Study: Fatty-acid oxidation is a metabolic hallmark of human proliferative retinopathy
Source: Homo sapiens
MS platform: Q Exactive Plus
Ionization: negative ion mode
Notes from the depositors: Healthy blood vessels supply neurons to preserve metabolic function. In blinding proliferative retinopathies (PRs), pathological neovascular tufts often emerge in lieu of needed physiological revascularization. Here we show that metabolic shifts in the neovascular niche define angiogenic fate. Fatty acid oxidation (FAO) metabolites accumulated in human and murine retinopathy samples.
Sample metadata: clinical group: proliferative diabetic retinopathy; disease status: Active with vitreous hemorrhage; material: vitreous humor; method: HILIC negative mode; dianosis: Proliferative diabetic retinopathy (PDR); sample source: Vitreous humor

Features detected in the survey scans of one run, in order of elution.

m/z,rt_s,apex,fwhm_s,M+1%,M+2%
95.980,848,5.4e5,2,-,-
212.067,848,2.5e5,10,-,-
512.331,849,3.8e5,43,-,-
105.019,849,3.0e5,14,-,-
390.255,849,1.9e5,34,-,-
554.372,849,1.7e5,31,32,-
599.381,849,1.4e5,28,-,-
141.017,850,1.7e6,3,-,-
89.024,850,1.6e6,2,-,-
155.947,850,9.0e5,8,-,-
176.043,850,8.8e5,15,-,-
108.996,850,8.7e5,3,-,-
364.239,850,1.7e5,33,11,-
175.051,850,1.4e5,11,-,-
407.281,850,7.8e5,44,-,-
95.980,850,5.6e5,12,-,-
172.950,850,3.9e5,10,-,-
315.254,850,3.8e5,10,-,-
212.083,850,2.8e5,11,-,-
89.024,851,1.5e6,3,-,-
172.951,851,4.3e5,20,-,-
155.947,852,8.3e5,84,-,-
172.952,852,3.5e5,5,-,-
494.302,852,3.1e5,59,-,-
310.036,852,2.2e5,35,-,-
141.017,852,1.7e6,4,-,-
511.328,852,1.4e6,48,-,-
196.994,852,3.7e5,83,-,-
194.979,852,1.5e5,31,-,-
235.954,852,4.2e5,65,-,-
212.086,852,3.1e5,51,-,-
537.343,852,2.3e5,47,-,-
108.996,853,1.0e6,3,-,-
307.098,853,5.9e5,16,22,-
215.074,853,2.2e5,44,-,-
89.024,853,1.6e6,2,-,-
425.292,854,2.9e5,41,-,-
192.070,854,1.8e5,45,-,-
105.019,855,2.8e5,2,-,-
214.082,855,1.7e5,40,-,-
175.035,855,1.4e5,13,-,-
77.970,855,1.4e5,33,-,-
108.996,855,1.0e6,2,-,-
212.065,856,3.0e5,30,-,-
214.079,856,1.4e5,20,-,-
493.318,856,1.8e5,38,-,-
89.024,856,1.6e6,3,-,-
433.297,856,7.2e5,43,-,-
485.313,857,4.6e5,45,-,-
136.991,857,3.7e5,31,-,-
89.024,857,1.6e6,2,-,-
132.996,857,1.8e5,51,-,-
108.996,858,1.0e6,3,-,-
366.053,858,2.0e5,92,-,-
365.223,858,1.8e5,33,-,-
141.017,858,1.6e6,4,-,-
105.019,858,3.2e5,7,-,-
233.155,858,1.6e5,15,-,-
205.160,859,1.4e5,6,-,-
434.300,859,1.9e5,34,-,-
119.017,860,4.4e5,32,-,-
173.962,860,1.5e5,7,-,-
254.020,860,1.5e5,27,-,-
108.996,860,1.0e6,3,-,-
281.249,861,1.8e5,15,-,-
177.040,861,7.0e5,24,-,-
514.303,861,3.4e5,38,25,-
449.292,861,1.6e5,35,-,-
89.024,861,1.7e6,6,-,-
76.970,861,1.7e6,7,-,-
468.286,861,3.5e5,43,-,-
141.011,861,1.6e5,12,-,-
408.284,861,1.6e5,30,-,-
492.286,861,1.5e5,43,-,-
172.951,863,3.6e5,12,-,-
175.036,863,1.5e5,7,-,-
108.996,863,9.3e5,2,-,-
95.980,863,4.1e5,4,-,-
105.019,864,3.0e5,12,-,-
173.961,864,1.4e5,2,-,-
172.952,865,2.9e5,4,-,-
96.976,866,3.0e5,54,-,-
108.996,866,9.8e5,6,-,-
199.170,866,1.7e5,9,-,-
141.017,867,1.7e6,9,-,-
86.000,867,3.4e5,14,-,-
116.929,867,1.6e5,22,-,-
95.980,868,3.4e5,16,-,-
172.951,868,2.7e5,3,-,-
265.148,869,5.4e5,5,14,-
172.952,870,2.8e5,2,-,-
172.951,870,2.7e5,5,-,-
212.067,870,2.1e5,6,-,-
86.000,870,4.3e5,4,-,-
313.042,870,2.0e5,73,-,-
76.970,871,1.4e6,3,-,-
337.206,871,1.6e5,4,12,-
108.996,871,8.3e5,2,-,-
311.169,871,2.8e5,6,18,-
108.996,872,8.7e5,1,-,-
277.184,872,1.5e5,7,-,-
175.037,873,1.4e5,5,-,-
108.996,874,7.9e5,2,-,-
172.950,874,3.0e5,7,-,-
76.970,874,1.3e6,2,-,-
227.202,875,8.4e5,6,18,-
86.000,875,4.6e5,4,-,-
325.185,875,3.0e5,6,-,-
293.180,875,4.4e5,5,-,-
253.217,875,1.7e5,5,-,-
76.970,876,1.3e6,3,-,-
108.996,876,9.2e5,7,-,-
352.038,876,4.6e5,94,-,-
339.200,876,3.4e5,6,-,-
212.066,876,2.8e5,29,-,-
319.232,876,2.5e5,7,19,-
305.216,876,3.6e5,11,19,-
175.050,877,1.5e5,28,-,-
307.195,877,1.5e5,5,17,-
241.217,877,1.9e5,8,12,-
86.000,878,5.4e5,3,-,-
172.950,878,2.8e5,5,-,-
250.145,880,2.9e5,6,18,-
86.000,880,5.5e5,2,-,-
212.065,880,2.0e5,7,-,-
212.067,881,1.6e5,5,-,-
195.051,881,2.0e5,82,-,-
281.249,881,3.9e5,5,20,-
274.060,881,4.7e5,66,-,-
497.276,881,1.4e5,13,-,-
211.065,882,4.3e5,82,-,-
175.051,882,1.6e5,28,-,-
116.072,883,1.8e5,52,-,-
105.019,885,3.1e5,19,-,-
130.087,885,1.3e5,32,-,-
172.950,886,2.6e5,9,-,-
175.035,886,1.5e5,20,-,-
271.085,886,1.1e6,92,-,-
76.970,886,6.6e5,1,-,-
103.040,886,2.0e5,15,-,-
121.030,886,1.9e5,34,-,-
283.264,887,1.3e6,8,20,-
90.028,888,1.4e5,14,-,-
76.970,889,6.2e5,4,-,-
86.000,889,6.5e5,13,-,-
156.013,890,1.1e6,74,-,-
115.040,890,1.7e5,16,-,-
76.970,891,6.6e5,1,-,-
172.952,892,2.6e5,9,-,-
175.037,892,1.5e5,16,-,-
172.950,893,2.6e5,9,-,-
136.991,897,2.3e5,47,-,-
86.000,899,8.0e5,8,-,-
172.964,900,2.5e5,8,-,-
105.989,901,2.8e5,56,-,-
172.951,901,2.5e5,10,-,-
175.035,901,1.7e5,17,-,-
76.970,902,1.5e6,9,-,-
172.950,903,2.6e5,11,-,-
172.952,903,2.3e5,3,-,-
177.040,904,7.4e5,39,-,-
119.017,904,4.1e5,20,-,-
86.000,905,5.9e5,2,-,-
212.064,906,3.7e5,14,-,-
95.980,906,3.5e5,12,-,-
212.060,906,1.4e5,12,-,-
89.024,907,1.5e6,1,-,-
89.024,908,1.5e6,7,-,-
119.017,909,5.1e5,6,-,-
86.000,910,6.5e5,5,-,-
175.037,911,1.4e5,4,-,-
123.012,912,4.5e5,4,-,-
77.970,912,1.4e5,13,-,-
90.986,913,7.0e5,9,-,-
89.024,913,1.2e6,1,-,-
172.950,914,2.3e5,5,-,-
123.012,914,5.1e5,2,-,-
89.024,914,1.4e6,2,-,-
86.000,914,6.0e5,3,-,-
157.123,914,2.3e5,86,-,-
141.017,915,1.7e6,5,-,-
172.950,915,2.4e5,5,-,-
119.017,915,5.4e5,5,-,-
90.986,916,9.6e5,3,-,-
89.024,916,1.3e6,3,-,-
86.000,916,5.4e5,1,-,-
109.996,916,3.6e5,11,-,-
78.967,917,1.6e5,3,-,-
172.950,918,1.9e5,5,-,-
212.058,918,1.5e5,9,-,-
90.986,919,1.0e6,2,-,-
86.000,919,5.5e5,2,-,-
86.000,920,5.6e5,25,-,-
172.950,920,1.8e5,11,-,-
110.993,921,2.6e5,9,-,-
175.036,921,1.8e5,8,-,-
175.051,922,1.8e5,8,-,-
177.040,922,8.4e5,13,-,-
172.966,922,1.9e5,22,-,-
286.105,922,1.6e5,9,-,-
90.986,923,1.4e6,3,-,-
306.962,924,1.4e5,11,-,-
89.024,925,1.4e6,1,-,-
78.967,925,1.4e5,5,-,-
141.017,925,1.7e6,9,-,-
90.986,925,1.5e6,1,-,-
168.963,925,1.3e6,17,-,-
96.977,925,2.8e5,25,-,-
119.017,926,6.2e5,11,-,-
90.986,926,1.6e6,1,-,-
110.993,926,3.1e5,5,-,-
175.035,927,1.8e5,12,-,-
110.993,927,3.5e5,2,-,-
89.024,927,1.4e6,2,-,-
96.977,927,2.8e5,3,-,-
75.009,928,1.7e5,10,-,-
78.967,928,1.7e5,4,-,-
141.001,929,1.4e5,6,-,-
212.092,930,1.5e5,17,-,-
89.024,931,1.4e6,2,-,-
212.058,931,1.7e5,7,-,-
109.996,932,5.8e5,17,-,-
89.024,932,1.4e6,2,-,-
141.017,932,1.4e6,7,-,-
119.017,932,6.5e5,7,-,-
96.977,933,3.1e5,13,-,-
172.950,933,1.5e5,7,-,-
77.970,933,2.4e5,23,-,-
78.967,933,1.8e5,3,-,-
109.996,934,6.1e5,1,-,-
212.059,934,1.3e5,4,-,-
119.017,935,6.5e5,2,-,-
89.024,935,1.4e6,3,-,-
172.952,935,1.4e5,2,-,-
177.040,935,9.6e5,18,-,-
175.051,935,1.8e5,6,-,-
141.017,936,1.3e6,1,-,-
110.993,937,4.6e5,11,-,-
78.967,937,1.6e5,3,-,-
109.996,937,6.8e5,4,-,-
175.051,938,1.5e5,2,-,-
89.024,939,1.4e6,2,-,-
141.017,939,1.3e6,4,-,-
175.050,939,1.9e5,7,-,-
175.036,940,2.1e5,6,-,-
109.996,940,6.7e5,2,-,-
141.001,940,1.8e5,5,-,-
105.019,942,1.9e5,10,-,-
109.996,942,8.4e5,5,-,-
212.061,942,3.5e5,8,-,-
141.017,943,1.4e6,5,-,-
96.977,944,2.2e5,2,-,-
89.024,944,1.3e6,2,-,-
119.017,944,7.2e5,4,-,-
78.967,944,1.9e5,7,-,-
141.001,944,1.9e5,2,-,-
119.017,945,7.4e5,7,-,-
78.967,945,1.6e5,1,-,-
141.017,945,1.4e6,10,-,-
89.024,945,1.4e6,3,-,-
177.040,945,9.7e5,9,-,-
175.051,946,1.9e5,6,-,-
78.967,946,1.9e5,1,-,-
172.965,947,1.5e5,11,-,-
172.964,947,1.3e5,5,-,-
96.977,948,2.7e5,3,-,-
78.967,948,2.1e5,10,-,-
110.993,949,5.3e5,12,-,-
141.001,950,1.8e5,6,-,-
89.025,950,1.2e6,2,-,-
109.996,950,8.7e5,5,-,-
96.977,951,2.6e5,4,-,-
177.040,952,1.0e6,1,-,-
212.083,952,6.9e5,15,-,-
89.024,952,1.4e6,4,-,-
286.046,952,1.6e5,5,-,-
172.966,952,1.4e5,2,-,-
119.017,953,7.3e5,2,-,-
141.001,953,1.5e5,1,-,-
172.950,954,1.5e5,8,-,-
89.024,954,1.4e6,3,-,-
119.017,954,7.8e5,1,-,-
96.977,955,2.7e5,2,-,-
86.000,955,3.4e5,7,-,-
175.036,955,2.0e5,6,-,-
141.001,955,1.5e5,2,-,-
89.024,957,1.5e6,4,-,-
78.967,958,2.3e5,2,-,-
89.024,959,1.6e6,2,-,-
